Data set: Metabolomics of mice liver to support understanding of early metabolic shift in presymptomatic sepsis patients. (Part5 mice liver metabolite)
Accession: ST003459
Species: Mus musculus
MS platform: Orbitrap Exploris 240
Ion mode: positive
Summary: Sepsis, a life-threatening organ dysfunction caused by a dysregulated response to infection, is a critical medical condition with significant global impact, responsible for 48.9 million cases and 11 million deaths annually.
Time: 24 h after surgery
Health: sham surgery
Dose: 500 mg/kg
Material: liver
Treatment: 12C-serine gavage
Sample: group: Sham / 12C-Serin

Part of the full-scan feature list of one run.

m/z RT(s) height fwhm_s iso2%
204.153 110 1.1e5 3 -
116.107 110 7.7e4 3 -
278.153 111 1.8e5 3 -
177.087 111 1.7e5 2 -
418.157 111 3.8e5 8 -
144.048 112 5.1e5 2 -
101.060 112 2.1e5 3 -
104.071 112 1.5e5 3 -
684.256 112 8.3e4 2 -
462.825 113 1.2e5 6 18
173.165 113 8.6e4 2 -
167.091 113 3.0e5 18 -
256.275 113 2.4e5 3 -
140.143 113 1.2e5 3 -
159.013 113 1.0e5 41 -
431.818 113 8.8e4 6 -
114.066 113 7.8e4 5 -
205.118 114 2.2e5 3 -
119.959 114 1.3e5 10 -
185.128 114 6.5e4 6 -
274.187 115 5.8e5 3 -
134.081 115 1.4e5 3 -
84.044 116 6.4e5 3 -
81.053 116 4.3e5 6 -
262.001 116 6.0e4 3 -
130.086 116 2.0e5 9 -
246.181 117 6.0e4 3 -
127.039 118 7.1e5 3 -
295.011 118 5.0e5 3 14
233.042 118 4.6e5 3 7
97.028 118 4.6e5 3 -
132.958 118 2.8e5 48 -
238.109 118 1.9e5 3 -
173.092 118 1.7e5 3 -
69.034 118 1.5e5 3 -
109.028 118 1.3e5 3 -
91.039 118 8.8e4 3 -
213.110 118 7.0e4 3 -
146.118 118 1.4e5 16 -
394.936 118 1.3e5 3 -
